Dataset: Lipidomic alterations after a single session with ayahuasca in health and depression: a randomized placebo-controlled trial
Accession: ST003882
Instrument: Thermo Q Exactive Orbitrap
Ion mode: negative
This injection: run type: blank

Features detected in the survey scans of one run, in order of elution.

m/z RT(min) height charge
141.0533 11.81 1.9e5 -
369.1683 11.81 1.7e5 -
171.0663 11.82 3.5e5 -
299.2227 11.82 3.3e5 -
450.1980 11.82 3.0e5 -
478.2293 11.82 2.8e5 -
347.2075 11.82 2.7e5 -
382.3409 11.82 2.4e5 -
287.1865 11.83 4.4e5 -
338.2395 11.83 4.1e5 -
151.0400 11.83 3.3e5 -
469.1577 11.83 2.2e5 -
167.0713 11.83 2.1e5 -
225.1495 11.83 2.0e5 -
385.2960 11.83 1.8e5 -
425.3273 11.84 3.8e5 -
213.0154 11.84 3.7e5 -
341.2227 11.84 2.4e5 -
353.3425 11.84 2.3e5 -
394.2702 11.84 2.3e5 -
170.9111 11.84 2.2e5 -
207.0663 11.84 2.2e5 -
240.1604 11.84 1.7e5 -
417.3223 11.85 4.3e5 -
301.2021 11.85 3.9e5 -
419.2650 11.85 3.8e5 -
409.3321 11.85 3.2e5 -
297.1705 11.85 2.9e5 -
432.9506 11.85 2.5e5 -
353.2158 11.85 2.4e5 -
365.2358 11.85 2.3e5 -
439.2098 11.85 1.9e5 -
621.0010 11.87 3.3e5 -
283.1184 11.87 2.6e5 -
391.2336 11.87 2.5e5 -
494.2244 11.87 2.3e5 -
461.3120 11.87 2.3e5 -
536.2716 11.87 2.2e5 -
496.2404 11.87 2.0e5 -
387.1659 11.88 4.2e5 -
253.1433 11.88 3.3e5 -
369.1279 11.88 3.2e5 -
531.3170 11.88 3.2e5 -
467.3739 11.88 3.0e5 -
359.2439 11.88 2.9e5 -
241.0715 11.88 2.6e5 -
131.0713 11.88 2.5e5 -
373.1503 11.88 2.1e5 -
389.2899 11.89 2.5e5 -
321.1111 11.89 2.5e5 -
193.9619 11.89 2.4e5 -
112.0767 11.89 2.4e5 -
371.2438 11.89 2.3e5 -
126.9050 11.89 2.0e5 -
433.2804 11.89 2.0e5 -
325.1422 11.89 2.0e5 -
165.0669 11.90 2.7e5 -
533.2954 11.90 2.7e5 -
437.1950 11.90 2.7e5 -
313.2748 11.90 2.6e5 -
209.0671 11.90 2.2e5 -
178.1237 11.91 4.0e5 -
383.3167 11.91 3.7e5 -
385.2232 11.91 2.9e5 -
369.1915 11.91 2.8e5 -
135.0451 11.91 2.3e5 -
492.2455 11.91 2.0e5 -
299.1133 11.91 1.8e5 -
257.2395 11.93 3.4e5 -
313.1295 11.93 3.3e5 -
443.2284 11.93 3.2e5 -
523.2561 11.93 2.8e5 -
353.2699 11.93 2.6e5 -
243.1964 11.93 2.5e5 -
229.1443 11.94 4.4e5 -
457.2449 11.94 3.4e5 -
257.1760 11.94 3.1e5 -
341.1603 11.94 2.7e5 -
501.2705 11.94 2.6e5 -
399.2751 11.94 2.2e5 -
387.2753 11.94 2.2e5 -
415.3065 11.94 1.9e5 -
269.1760 11.95 3.9e5 -
351.2518 11.95 3.1e5 -
517.2643 11.95 2.6e5 -
211.0976 11.95 2.6e5 -
337.2052 11.95 2.5e5 -
149.0607 11.95 2.2e5 -
137.0607 11.95 2.2e5 -
415.2703 11.95 2.2e5 -
269.1029 11.95 2.1e5 -
234.9758 11.95 1.9e5 -
201.1497 11.95 1.7e5 -
155.1077 11.96 4.0e5 -
319.1762 11.96 3.8e5 -
256.2000 11.96 3.7e5 -
311.1499 11.96 3.2e5 -
361.0422 11.96 3.0e5 -
144.1110 11.96 2.6e5 -
413.2542 11.96 2.3e5 -
